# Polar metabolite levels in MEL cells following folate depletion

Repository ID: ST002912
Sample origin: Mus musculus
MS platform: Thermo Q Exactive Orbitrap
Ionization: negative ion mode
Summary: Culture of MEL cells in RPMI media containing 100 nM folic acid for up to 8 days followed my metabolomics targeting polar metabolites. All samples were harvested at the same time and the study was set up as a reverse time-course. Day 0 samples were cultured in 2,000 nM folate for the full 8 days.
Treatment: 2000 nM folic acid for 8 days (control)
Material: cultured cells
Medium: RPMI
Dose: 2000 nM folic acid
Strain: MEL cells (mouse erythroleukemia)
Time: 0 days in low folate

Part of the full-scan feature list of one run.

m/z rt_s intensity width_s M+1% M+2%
199.044 123 1.5e5 7 - -
169.124 123 1.2e5 19 - -
425.233 123 9.0e4 14 - -
214.182 123 8.7e4 7 - -
471.263 123 5.5e4 23 - -
273.135 123 4.0e4 13 - -
178.067 124 8.0e4 9 - -
343.214 124 4.8e4 12 - -
141.093 125 2.4e5 12 - -
185.119 125 1.5e5 17 - -
303.139 125 9.9e4 7 - -
256.102 125 7.8e4 13 - -
238.109 125 6.9e4 78 - -
201.150 125 6.8e4 6 - -
341.282 125 6.5e4 10 - -
170.119 125 5.3e4 20 - -
139.077 125 5.3e4 44 - -
903.469 125 4.4e4 14 - -
225.008 125 4.4e4 6 - -
89.043 127 2.3e5 9 - -
195.103 127 1.5e5 10 - -
151.113 127 1.4e5 9 - -
168.103 127 1.3e5 7 - -
239.093 127 1.2e5 13 - -
188.076 127 1.2e5 6 - -
269.177 127 8.5e4 10 - -
142.100 127 7.6e4 6 - -
277.156 127 6.3e4 7 - -
165.093 127 5.2e4 20 - -
232.925 128 1.3e5 17 - -
524.245 128 1.2e5 9 - -
113.061 128 9.9e4 12 - -
255.125 128 6.0e4 25 - -
145.124 128 6.0e4 7 - -
314.271 128 4.8e4 12 - -
173.010 128 3.3e4 15 - -
171.103 130 4.9e5 13 - -
215.111 130 3.0e5 6 - -
243.172 130 2.7e5 7 - -
228.161 130 2.4e5 6 - -
213.114 130 1.8e5 10 - -
300.159 130 1.5e5 7 - -
199.770 130 1.4e5 7 - -
481.267 130 1.2e5 10 - -
431.231 130 1.1e5 6 - -
285.127 130 1.1e5 6 - -
261.619 130 4.9e4 6 - -
183.005 130 4.4e4 6 - -
245.140 130 4.0e4 15 - -
125.061 130 3.9e4 6 - -
145.087 131 3.4e5 6 - -
111.045 131 3.4e5 6 - -
127.077 131 3.0e5 6 - -
344.037 131 2.1e5 9 - -
175.098 131 1.9e5 6 - -
159.103 131 1.8e5 14 - -
187.098 131 1.8e5 12 - -
255.065 131 1.7e5 6 - -
339.141 131 1.6e5 10 - -
227.093 131 1.3e5 10 - -
170.029 131 1.3e5 9 - -
192.043 131 1.3e5 7 - -
179.035 131 1.2e5 9 - -
376.227 131 1.2e5 9 - -
152.535 131 1.1e5 12 - -
213.078 131 9.5e4 42 - -
155.072 131 9.2e4 81 - -
135.046 131 8.7e4 36 - -
197.083 131 8.1e4 10 - -
167.108 131 7.9e4 22 - -
338.133 131 7.8e4 7 - -
229.109 131 7.5e4 10 - -
243.124 131 6.8e4 16 - -
225.114 131 6.6e4 13 - -
215.129 131 5.8e4 22 - -
106.041 131 5.6e4 32 - -
229.145 131 5.6e4 26 - -
163.077 131 5.4e4 14 - -
259.119 131 4.6e4 12 - -
297.136 131 4.4e4 10 - -
223.029 131 4.3e4 23 - -
182.989 131 4.1e4 14 - -
181.088 131 3.9e4 47 - -
229.072 131 3.8e4 50 - -
226.109 131 3.8e4 36 - -
299.151 131 3.5e4 10 - -
255.088 131 2.8e4 22 - -
453.236 133 4.6e5 7 22 -
157.087 133 3.9e5 7 - -
207.013 133 3.8e5 16 - -
199.098 133 3.2e5 7 - -
215.093 133 2.8e5 10 - -
183.103 133 2.3e5 7 - -
174.060 133 1.9e5 4 - -
186.114 133 1.8e5 4 - -
149.061 133 1.8e5 4 - -
237.077 133 1.7e5 7 - -
214.146 133 1.6e5 4 - -
211.098 133 1.5e5 35 - -
381.125 133 1.4e5 7 - -
